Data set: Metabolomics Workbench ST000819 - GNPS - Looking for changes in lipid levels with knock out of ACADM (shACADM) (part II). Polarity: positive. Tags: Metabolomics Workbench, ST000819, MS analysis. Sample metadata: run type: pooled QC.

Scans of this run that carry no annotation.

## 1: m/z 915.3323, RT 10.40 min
up to 5%: 609.8639 / 614.8953. 5 to 30%: 612.8834 / 613.8892. over 30%: 610.8713 / 611.8774 / 915.3289.

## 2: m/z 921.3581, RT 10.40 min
up to 5%: 613.8900 / 617.9022. 5 to 30%: 614.8930 / 615.8979 / 616.9003. over 30%: 921.3502.

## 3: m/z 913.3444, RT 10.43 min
up to 5%: 287.2368 / 565.5170 / 599.4932 / 614.5259 / 630.6138 / 896.7684. 5 to 30%: 264.2693 / 591.5312 / 592.5369 / 607.8532 / 612.8843 / 613.5167 / 613.8870 / 614.6248 / 625.5139 / 895.7752 / 895.8663. over 30%: 608.8564 / 609.8642 / 610.8702 / 611.8781 / 894.8651.

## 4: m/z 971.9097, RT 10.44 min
5 to 30%: 89.1166. over 30%: 88.1136.

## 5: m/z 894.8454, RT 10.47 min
up to 5%: 577.5175 / 891.9641. 5 to 30%: 88.1139. over 30%: 894.8413.

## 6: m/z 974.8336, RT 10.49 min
5 to 30%: 601.5185 / 675.5539 / 677.5726. over 30%: 116.1439 / 974.8361.

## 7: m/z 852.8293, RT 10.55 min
up to 5%: 580.5355 / 581.5406 / 606.5503 / 607.5575 / 835.7642. 5 to 30%: 550.4899 / 551.4990 / 577.5158. over 30%: 552.5046 / 553.5077 / 578.5206 / 579.5233.

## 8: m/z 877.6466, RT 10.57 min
up to 5%: 265.2524 / 606.5514 / 874.9826. 5 to 30%: 575.5033 / 579.5333 / 580.5363 / 860.7756. over 30%: 576.5058 / 577.5167 / 578.5196 / 603.5328 / 604.5361.

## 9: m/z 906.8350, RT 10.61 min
up to 5%: 576.5042 / 577.5116 / 579.5210 / 602.5175 / 603.5270 / 608.5619 / 609.5638 / 631.5571 / 632.5662 / 633.5694 / 889.8062. 5 to 30%: 604.5298 / 605.5375 / 606.5448 / 607.5501. over 30%: 906.8290.

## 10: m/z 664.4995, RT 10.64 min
up to 5%: 88.1148 / 147.1115 / 161.1325 / 215.1842 / 229.1938 / 287.2819 / 496.2655 / 552.3109 / 608.4026 / 629.5629 / 646.5834 / 646.6347 / 647.6318 / 647.6839. 5 to 30%: 367.3334 / 552.3423 / 577.4215 / 629.5302 / 647.4243 / 647.5542. over 30%: 369.3529.

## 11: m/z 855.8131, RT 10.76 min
up to 5%: 551.4939 / 579.5276 / 585.5309 / 609.5727 / 610.5671. 5 to 30%: 552.5075 / 553.5084 / 554.5130 / 580.5375 / 581.5405 / 582.5427. over 30%: 855.8079.

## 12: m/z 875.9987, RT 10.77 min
up to 5%: 265.2457 / 339.2873 / 574.5835 / 575.5391 / 587.5494 / 760.5771 / 840.7164 / 840.7568 / 858.7889 / 858.8600. 5 to 30%: 602.6236 / 604.5374 / 858.7620. over 30%: 575.4993 / 576.5063 / 577.5210 / 578.5198 / 601.5213 / 602.5200.

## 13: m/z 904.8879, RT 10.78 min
up to 5%: 263.2373 / 267.2671 / 339.2889 / 341.3049 / 579.5328. 5 to 30%: 265.2522 / 575.5027 / 577.5177 / 887.8045 / 901.9292. over 30%: 603.5310 / 605.5459 / 607.5608 / 631.5636.

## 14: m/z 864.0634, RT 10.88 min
up to 5%: 562.5274 / 576.5079 / 592.5714 / 603.5316. 5 to 30%: 565.5530 / 566.5571 / 577.5200 / 578.5204 / 604.5377. over 30%: 563.5388 / 564.5422 / 589.5533 / 590.5583 / 846.7992.

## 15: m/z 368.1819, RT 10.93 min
5 to 30%: 74.0967 / 89.1150 / 101.0613 / 116.1401 / 130.1577 / 186.9932 / 223.1065 / 268.1258 / 281.0955 / 310.1724 / 317.0872 / 326.1931 / 333.2098 / 351.2104. over 30%: 88.1136 / 102.0911 / 102.1297 / 280.0957 / 333.2789 / 351.2372 / 351.2526 / 368.1835.

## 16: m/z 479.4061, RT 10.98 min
5 to 30%: 89.1166. over 30%: 88.1134.

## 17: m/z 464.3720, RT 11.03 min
up to 5%: 102.1276 / 116.1418 / 223.0565 / 381.2265 / 404.3612 / 429.0903 / 429.1988 / 446.3835. 5 to 30%: 88.1123 / 343.0160 / 429.3749 / 431.0880 / 447.1141 / 447.3490. over 30%: 74.0984 / 464.3721.

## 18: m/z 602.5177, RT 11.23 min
over 30%: 88.1126 / 602.5200.

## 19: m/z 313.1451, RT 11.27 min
up to 5%: 59.0629 / 105.0285 / 121.0280 / 182.1639 / 212.0979 / 212.1290 / 226.1549 / 231.0604 / 249.2218 / 260.2136 / 277.2213 / 295.2163. 5 to 30%: 88.1131 / 239.0643 / 269.0344 / 278.2159 / 296.1914 / 296.2274. over 30%: 91.0556 / 149.0226 / 205.0866 / 313.1464.

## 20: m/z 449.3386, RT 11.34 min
up to 5%: 88.1120 / 102.1277 / 367.2540 / 368.3419 / 414.2864 / 414.3504 / 431.4102. over 30%: 59.0635 / 449.3384.

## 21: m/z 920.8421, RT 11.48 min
up to 5%: 367.3334 / 903.8167. 5 to 30%: 369.3519 / 647.5771. over 30%: 623.5764 / 920.8420.

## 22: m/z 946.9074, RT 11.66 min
up to 5%: 369.3510 / 645.6191 / 675.6637. 5 to 30%: 577.5193 / 603.5345 / 649.6484 / 929.8872. over 30%: 647.6324 / 673.6456 / 946.9123.

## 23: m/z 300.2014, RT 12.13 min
up to 5%: 116.1439 / 135.1156 / 149.1317 / 180.9774 / 187.0013 / 237.1846 / 239.1458 / 247.2034. 5 to 30%: 88.1135 / 89.0604 / 102.1295 / 130.9385 / 133.0852 / 177.1114 / 247.1687 / 247.2417 / 265.1794 / 265.2155 / 265.2524 / 283.2253. over 30%: 283.1774 / 283.2631.

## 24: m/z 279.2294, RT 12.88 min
up to 5%: 121.0284 / 158.0120 / 173.0510 / 177.0077. 5 to 30%: 88.1134 / 205.0858 / 219.0183 / 219.0538 / 219.0896 / 279.2308. over 30%: 98.9765 / 149.0231 / 158.9966 / 159.0326 / 201.0462.

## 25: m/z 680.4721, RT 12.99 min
up to 5%: 439.2031. 5 to 30%: 495.2646 / 551.3289 / 607.3889 / 680.4724. over 30%: 663.4525.

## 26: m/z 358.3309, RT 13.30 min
up to 5%: 102.1286 / 152.0625 / 165.0680 / 229.0399 / 323.1771 / 323.2934 / 341.1888 / 341.2339 / 341.3032 / 341.3576. 5 to 30%: 88.1136 / 256.9647 / 358.3335. over 30%: 341.0937.

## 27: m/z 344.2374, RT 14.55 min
up to 5%: 89.0604 / 133.0856 / 152.0615 / 153.0691 / 177.1124 / 233.0369 / 251.0451 / 309.2061. 5 to 30%: 88.1132 / 98.9847 / 174.9911 / 215.0242 / 250.9992 / 327.0079 / 327.2019. over 30%: 327.0775.

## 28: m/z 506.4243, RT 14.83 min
5 to 30%: 88.1133. over 30%: 116.1436 / 506.4211.

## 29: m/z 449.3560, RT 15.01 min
over 30%: 59.0636.

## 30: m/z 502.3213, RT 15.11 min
up to 5%: 102.1270 / 116.1428 / 132.1389 / 229.1428 / 285.2380 / 313.2720 / 323.2222 / 341.2711 / 357.1502 / 359.2109 / 369.3501 / 382.2596 / 414.2672 / 441.9508 / 442.2905 / 467.2968 / 467.3497 / 467.3742. 5 to 30%: 88.1132 / 467.4108 / 485.3463. over 30%: 502.3177.

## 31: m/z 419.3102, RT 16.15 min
up to 5%: 57.0723 / 59.0626 / 167.0345 / 256.9982 / 298.9505 / 314.9614 / 315.1895 / 340.9398 / 358.9857 / 359.1339 / 384.2844. 5 to 30%: 71.0878 / 85.1021 / 88.1147 / 127.1470 / 275.1628 / 293.1742 / 358.9555 / 384.3239 / 402.3446. over 30%: 149.0233 / 419.3152.

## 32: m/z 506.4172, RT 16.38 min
up to 5%: 102.1282 / 471.2222. 5 to 30%: 88.1136. over 30%: 116.1436 / 506.4191.

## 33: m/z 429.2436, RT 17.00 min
up to 5%: 59.0643 / 89.1172 / 102.1289 / 103.1318 / 142.0836 / 205.1206 / 295.1927 / 309.1744 / 325.0002 / 341.0163 / 346.9987 / 368.9636 / 369.0790 / 369.1614 / 369.1956 / 369.2188 / 371.1587 / 412.3094. 5 to 30%: 88.1142 / 165.0900 / 383.3325. over 30%: 429.2415.

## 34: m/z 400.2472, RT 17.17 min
up to 5%: 74.0973 / 132.1387 / 382.3176 / 383.2249. 5 to 30%: 102.1282 / 271.1529 / 339.9694 / 383.2806. over 30%: 88.1132 / 400.2505.

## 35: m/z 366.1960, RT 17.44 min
up to 5%: 223.1078 / 331.2536. 5 to 30%: 201.0456. over 30%: 88.1133 / 279.0930 / 366.1986.

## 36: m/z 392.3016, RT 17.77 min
up to 5%: 57.0732 / 71.0876 / 113.1336 / 261.1354 / 262.1530 / 271.9406 / 279.1589 / 296.9137 / 331.9540. 5 to 30%: 167.0334 / 168.0368 / 280.1623. over 30%: 149.0230 / 150.0265.

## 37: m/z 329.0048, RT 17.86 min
5 to 30%: 59.0649 / 88.1150 / 162.9283 / 176.9891 / 181.0456 / 199.0664 / 251.0021 / 268.9767 / 269.0184 / 269.0577 / 270.1469 / 294.2090 / 294.2247 / 311.2190 / 312.0598 / 312.1783 / 312.3304. over 30%: 98.9857 / 174.9892 / 252.9954 / 312.2254 / 329.0040.

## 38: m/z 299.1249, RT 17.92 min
up to 5%: 57.0742 / 88.1147 / 98.9760 / 136.9208 / 158.9944 / 198.1091 / 239.0981 / 263.2293 / 264.2364 / 281.1781 / 282.1698 / 282.2089 / 282.2509. 5 to 30%: 59.0634 / 96.9517 / 153.0126 / 156.0999 / 281.2479. over 30%: 130.9384 / 187.0005 / 243.0624 / 299.1259.

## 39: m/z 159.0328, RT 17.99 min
up to 5%: 55.0205 / 56.9683 / 71.9539 / 95.0884 / 99.9816. 5 to 30%: 54.9897 / 97.0665 / 141.0908 / 159.0323. over 30%: 98.9766.

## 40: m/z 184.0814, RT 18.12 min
up to 5%: 59.0633 / 101.0291 / 125.0287 / 125.1087 / 142.0350 / 142.0675 / 161.0287 / 161.0665 / 167.0677 / 167.1111. 5 to 30%: 84.0826 / 101.1080 / 111.0054 / 142.0889 / 143.0183. over 30%: 82.9996 / 101.0090 / 124.0239 / 143.0550 / 184.0819.

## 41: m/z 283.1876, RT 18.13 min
5 to 30%: 59.0606 / 140.0244 / 140.0670 / 143.0573 / 181.9799 / 182.0812 / 196.1440 / 203.0689 / 223.0138 / 223.0472 / 223.0850 / 227.0910 / 265.1710 / 265.1796 / 265.2544 / 266.1706. over 30%: 102.9686 / 114.9608 / 162.9878 / 163.0259 / 171.0214 / 265.2130.

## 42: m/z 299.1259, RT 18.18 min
up to 5%: 57.0722 / 156.0688 / 196.9774 / 198.1067 / 238.9686 / 239.0251 / 256.9664. 5 to 30%: 59.0626 / 96.9519 / 98.9751 / 153.0136 / 156.0990 / 180.9776 / 216.9542 / 257.9644 / 281.2145 / 281.2484 / 282.1870. over 30%: 130.9382 / 187.0004 / 243.0641 / 299.1245.

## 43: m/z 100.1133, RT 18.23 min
up to 5%: 53.0406 / 59.0634. 5 to 30%: 58.0666. over 30%: 55.0586 / 83.0877 / 100.1131.

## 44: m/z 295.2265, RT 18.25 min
5 to 30%: 59.0629 / 123.0789 / 137.0583 / 161.0943 / 174.9388 / 194.0907 / 212.0519 / 216.9462 / 234.8875 / 235.1689 / 253.1697 / 258.9624 / 259.2080 / 267.2205 / 277.1705. over 30%: 162.0977 / 204.1115 / 212.1373 / 221.1154 / 222.1206 / 277.2141 / 278.1783.

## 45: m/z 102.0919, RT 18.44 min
up to 5%: 72.0827 / 84.0843. 5 to 30%: 58.0694 / 60.0842 / 74.0984. over 30%: 60.0482 / 102.0929.

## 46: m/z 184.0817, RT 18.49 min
up to 5%: 72.0480 / 83.0474 / 101.1039 / 119.0214 / 125.1023 / 142.0435. 5 to 30%: 59.0640 / 84.0842 / 100.0541 / 101.1094 / 142.1217 / 143.0190 / 184.0793. over 30%: 82.9985 / 101.0101 / 124.0249 / 143.0548.

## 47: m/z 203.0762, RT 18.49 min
up to 5%: 101.9723 / 102.0175 / 161.0926. 5 to 30%: 59.0620 / 102.0948 / 102.9679 / 105.0678 / 111.0067 / 123.0795 / 144.0277 / 151.0747 / 161.0625 / 161.9643 / 168.1038 / 173.1053 / 185.0794 / 186.1156 / 203.0786. over 30%: 82.9995 / 101.0088 / 143.0195 / 143.0544.

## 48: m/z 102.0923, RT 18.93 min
up to 5%: 72.0827 / 84.0823. 5 to 30%: 58.0686 / 60.0841 / 74.0986 / 102.0914. over 30%: 60.0479.

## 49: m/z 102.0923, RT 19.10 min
up to 5%: 84.0827. 5 to 30%: 58.0688 / 60.0843 / 74.0990 / 102.0916. over 30%: 60.0480.
